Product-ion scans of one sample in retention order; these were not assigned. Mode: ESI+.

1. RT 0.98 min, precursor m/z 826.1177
622.0292 100
188.0711 27
205.0980 15
623.0304 14
189.0759 3
206.1003 2

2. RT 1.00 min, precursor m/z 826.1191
622.0290 100
188.0720 27
205.0988 10
623.0353 9
189.0771 5
203.0571 4

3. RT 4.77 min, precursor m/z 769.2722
192.0666 100
193.0731 49
383.1261 44
326.1033 33
206.0828 20
150.0548 17
415.1514 16
343.1298 15
387.1577 14
385.1352 13
328.1199 13
312.0829 13
458.1200 13
325.0924 12
151.0388 11
194.0812 11
384.1265 11
578.2133 10
324.0841 10
517.1559 8
151.0618 8
651.1970 8

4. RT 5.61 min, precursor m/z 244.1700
244.1712 100
159.0671 47
172.0757 19
160.0737 6
173.0811 4

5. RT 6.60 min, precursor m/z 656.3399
222.0983 100
337.2707 13
223.1017 10
204.0873 6
186.0753 3
168.0663 3
338.2795 2

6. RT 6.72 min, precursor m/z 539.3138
146.9824 100
337.2753 93
483.2474 57
184.0729 14
86.0973 11
338.2788 10
104.1090 8
359.2560 7
484.2556 6
164.9923 6
263.2335 6
371.1849 6
240.1022 4
121.1016 4
337.1994 4
95.0885 4
473.2005 4
539.3077 4
109.1010 4
135.1189 3
81.0747 3

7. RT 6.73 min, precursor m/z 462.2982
182.0585 100
337.2751 46
164.0487 12
338.2792 11
126.0309 11
165.0314 11
183.0620 8
109.0055 6
136.9991 5
444.2871 5
95.0872 4
119.0866 3
105.0705 3
147.1175 2
263.2377 2

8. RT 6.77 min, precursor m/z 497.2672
457.2335 100
473.1984 83
337.2746 35
474.2018 17
458.2389 16
195.0042 13
377.2682 11
439.2208 10
455.1866 9
337.2074 8
338.2764 8
228.9769 5
184.0745 5
120.9665 5
176.9949 4
154.9435 4
456.1974 3
475.2050 3
355.2155 3
210.9697 3
145.9978 3
440.2249 2

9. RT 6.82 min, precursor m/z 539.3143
483.2484 100
104.1077 34
146.9823 17
484.2523 16
337.2742 15
502.3293 7
184.0742 5
473.1974 5
86.0968 4
338.2759 3
539.3130 3
337.2058 3
439.2267 2
503.3379 2

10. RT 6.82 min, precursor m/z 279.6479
184.0739 100
104.1094 33
112.9918 32
86.0982 29
136.9325 28
131.0016 28
125.0014 27
180.9578 26
154.9412 24
216.9769 23
198.9663 23
139.0305 20
162.9472 20
172.9516 18
149.0102 17
228.9785 15
210.9698 13
190.9629 13
258.0381 11
81.0700 9
185.0737 7
166.0656 7

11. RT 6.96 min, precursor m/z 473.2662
433.2335 100
313.2747 45
434.2354 17
449.2013 15
415.2240 13
195.0020 12
314.2774 9
120.9682 8
308.9463 8
130.0499 5
467.2097 5
353.2663 4
450.1995 4
431.1877 4
364.9763 3
326.9572 3
228.9812 3
154.9411 3
270.9314 3
136.9308 3
176.9950 3
172.9534 2

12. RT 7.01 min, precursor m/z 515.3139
459.2493 100
104.1077 25
313.2747 21
146.9821 14
460.2530 14
478.3314 4
86.0972 4
314.2783 3
515.3130 3
415.2222 3
184.0744 2

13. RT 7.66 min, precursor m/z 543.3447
487.2803 100
104.1078 25
341.3058 18
488.2831 17
146.9825 14
543.3460 4
86.0972 4
506.3639 4
342.3094 2
443.2522 2

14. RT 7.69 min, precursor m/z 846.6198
546.3540 100
487.2791 47
547.3564 28
104.1072 19
488.2840 12
184.0738 10
548.3657 4

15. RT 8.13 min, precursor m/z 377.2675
377.2650 100
337.2025 15
338.2097 10
149.0115 8
131.0007 6
320.2007 4

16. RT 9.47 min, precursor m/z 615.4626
615.4590 100
335.2197 35
206.1932 19
329.2426 9
613.4430 7
336.2191 5
472.4547 4
330.2469 4

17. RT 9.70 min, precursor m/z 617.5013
540.0062 100
492.4788 84
474.4670 83
208.2076 53
477.9870 37
493.4839 35
558.0154 32
475.4716 32
308.2959 26
393.9712 21
475.9924 21
455.9874 16
415.9723 14
209.2105 13
413.9748 12
351.9634 9
615.4624 9
331.9514 8
494.4848 8
476.4754 5
311.9471 5
309.9524 4

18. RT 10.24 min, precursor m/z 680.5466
184.0744 100
234.2223 59
185.0769 31
206.1909 23
186.0785 16
500.4857 8
235.2257 6
502.4973 4
501.4883 4
678.5301 3
124.9998 3
207.1938 3
677.5255 2
518.4946 2
677.5710 2

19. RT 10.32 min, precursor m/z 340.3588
184.0739 100
208.2071 54
125.0010 23
340.3620 9
86.0984 8
236.2410 7
185.0811 5
82.0673 4
93.0709 3
209.2110 3
284.2977 3

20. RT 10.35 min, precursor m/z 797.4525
184.0738 100
305.9806 70
797.4494 17
306.9818 10
185.0771 6
206.0572 5
303.9830 4
620.4441 3
190.9004 3
307.9827 3
104.1081 2
146.9830 2
288.9789 2
611.4623 2
782.5737 2
512.4438 2

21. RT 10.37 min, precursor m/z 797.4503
184.0739 100
305.9812 73
797.4507 19
306.9810 14
206.0542 4
621.4431 4
307.9818 3
303.9841 3
620.4451 3
104.1073 3
185.0782 3
655.4967 3
246.9069 2
611.4669 2
512.4424 2

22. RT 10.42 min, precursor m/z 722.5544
722.5543 100
184.0766 1
542.4860 1

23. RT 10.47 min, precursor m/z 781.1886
781.1875 100
184.0734 61
355.0721 13
357.0714 11
359.0335 9
299.0640 9
356.0695 8
373.0997 6
301.0647 6
285.0088 6
286.0113 6
223.0651 6
360.0258 6
358.0742 5
764.5176 4
300.0647 4
430.0940 4
146.9837 4
722.5484 4
225.0507 4
361.0278 3
266.9931 3

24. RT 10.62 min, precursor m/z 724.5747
724.5692 100
234.2220 68
544.5090 33
184.0736 29
235.2245 14
206.1928 9
545.5154 8
546.5238 8
551.3366 5

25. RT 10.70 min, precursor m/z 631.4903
631.4891 100
319.2279 5
629.4789 4
313.2754 2

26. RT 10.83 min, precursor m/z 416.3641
151.0760 100
416.3666 17
191.1078 16
152.0809 14
150.0692 13
177.0930 7
123.0801 5
205.1194 4
153.0844 3
164.0840 2
122.0735 2
135.0787 2
165.0884 2

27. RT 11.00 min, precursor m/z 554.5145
208.2073 100
551.6321 47
196.2072 32
209.2107 23
226.2180 20
552.6370 12
518.4914 7
197.2090 5
236.2357 4
506.4917 3
536.5009 3
507.4919 3
312.2539 3
208.1644 3
227.2176 3
550.6339 2
149.1285 2

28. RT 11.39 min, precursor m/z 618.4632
560.5027 100
540.0064 89
477.9876 40
561.5040 34
558.0184 26
475.9946 26
455.9888 20
393.9705 16
413.9763 12
562.5108 10
415.9716 8
331.9562 8
80.9494 8
291.9417 6
615.5761 6
351.9599 6
541.0071 5
353.9586 5
247.9376 5
457.9826 4
289.9435 4
333.9491 4

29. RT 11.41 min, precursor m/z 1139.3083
1139.3080 100
309.2783 25
307.2684 6
1136.3259 5
310.2848 4
1135.8044 3

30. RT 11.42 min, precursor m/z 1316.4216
1316.4209 100
309.2790 66
310.2832 21
1313.9390 5
1314.4436 4
311.2791 4
283.2590 2
1313.4205 2
335.2955 2

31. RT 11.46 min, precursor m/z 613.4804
613.4833 100
301.2184 6
610.3364 5

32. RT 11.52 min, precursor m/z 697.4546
639.4960 100
640.5001 39
80.9488 29
641.5026 16
514.4583 11
638.4470 11
82.9466 8
146.9795 5

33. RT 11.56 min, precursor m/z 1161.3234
1161.3220 100
309.2777 18
1158.8248 3
1158.3390 3
310.2870 3
307.2571 3

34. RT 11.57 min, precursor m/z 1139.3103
1139.3116 100
309.2800 18
639.5043 6
1137.3258 4
307.2625 3
1136.8221 3
310.2863 2

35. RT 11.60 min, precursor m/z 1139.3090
1139.3060 100
309.2799 20
310.2875 4
1136.8378 3
307.2650 3
1135.8147 2
121.1008 2

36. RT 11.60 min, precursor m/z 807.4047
639.4968 100
640.5010 45
641.5042 12

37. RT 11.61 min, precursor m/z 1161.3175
1161.3218 100
309.2799 21
310.2813 4
307.2640 4
1158.8342 3

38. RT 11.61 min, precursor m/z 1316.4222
1316.4196 100
309.2799 50
310.2841 11
1313.9425 4
1313.4434 4
1314.4387 4
265.2559 3
353.3086 2
701.4785 2
335.2918 1
311.2840 1
789.5265 1
613.4465 1

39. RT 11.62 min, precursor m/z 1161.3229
1161.3213 100
309.2797 21
307.2648 6
310.2828 6
1158.3457 3
308.2671 2
1159.3245 2
265.2538 2
833.5624 2

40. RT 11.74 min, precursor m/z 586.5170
586.5172 100
585.4867 3

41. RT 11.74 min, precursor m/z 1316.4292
1316.4218 100
309.2808 33
310.2834 11
1314.4415 6
265.2544 2
1313.4280 2
1313.9127 2
1161.3254 2
833.5499 2
789.5341 1

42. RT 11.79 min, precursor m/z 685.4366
685.4362 100

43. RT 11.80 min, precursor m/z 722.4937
685.4353 100
686.4388 22
663.4559 14
495.2666 12
607.3967 11
551.3295 10
608.3948 6
552.3362 6
664.4584 4
496.2658 3

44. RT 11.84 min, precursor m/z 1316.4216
1316.4205 100
309.2800 32
310.2828 9
1314.4476 3
1313.9308 2
1313.4321 2
311.2853 2
353.3026 2
701.4839 2

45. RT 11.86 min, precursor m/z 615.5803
615.5800 100
613.4232 2

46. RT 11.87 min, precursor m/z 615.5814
615.5809 100
216.0006 1

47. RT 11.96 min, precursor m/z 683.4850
615.4969 100
616.4995 37
617.4995 7

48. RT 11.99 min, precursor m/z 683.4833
615.4961 100
616.4995 51
617.5056 9
618.5046 2
607.3790 2
615.3597 2

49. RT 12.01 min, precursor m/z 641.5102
641.5125 100
311.2946 6
283.2625 5
639.4012 4
101.0738 4
638.6103 3

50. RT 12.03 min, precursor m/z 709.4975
641.5128 100
642.5158 47
643.5175 11
90.9764 4

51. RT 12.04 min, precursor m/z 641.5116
641.5117 100
283.2637 11
311.2944 5

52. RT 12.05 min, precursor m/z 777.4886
641.5125 100
642.5163 42
643.5113 13
158.9655 7
615.4918 6
173.9879 5
90.9780 3

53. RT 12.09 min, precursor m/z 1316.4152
1316.4193 100
309.2799 35
310.2820 7
1313.9392 4
1313.4385 3
1314.4186 3
265.2571 2
789.5262 1
311.2858 1
353.3081 1

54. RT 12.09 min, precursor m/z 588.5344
588.5336 100
234.2251 5

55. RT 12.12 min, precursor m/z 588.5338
588.5354 100
587.5492 16

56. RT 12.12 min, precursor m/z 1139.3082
1139.3088 100
309.2814 14
307.2652 4
310.2833 2
1136.8274 2
1136.3213 2
1137.3241 2

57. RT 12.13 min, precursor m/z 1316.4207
1316.4189 100
309.2808 30
310.2836 7
1314.4353 2
1313.9407 2
1313.4324 2
311.2908 1
265.2475 1
353.3000 1
335.2984 1
166.1650 1
701.4875 1
441.3596 1

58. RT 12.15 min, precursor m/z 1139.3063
1139.3098 100
309.2812 11
1136.3091 4
310.2825 3
1136.8018 2
307.2643 2
121.1037 1
1137.3367 1

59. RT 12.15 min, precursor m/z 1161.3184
1161.3206 100
309.2791 8
310.2851 3
1159.3502 3
307.2617 2

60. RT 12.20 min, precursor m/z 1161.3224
1161.3209 100
309.2814 8
307.2624 3

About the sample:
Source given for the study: food metagenome
Instrument: maXis
Study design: Food and beverage samples from Italy, including plants, insects, dairy and processed foods, were profiled by untargeted LC-MS/MS after ethanol-water extraction. The design is a survey of many food types, with no treatment groups.
Method: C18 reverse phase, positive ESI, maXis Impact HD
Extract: ethanol-water (19:1)
Material: cricket
Study: GFOP - Food - Italy - Italy plate2
MassIVE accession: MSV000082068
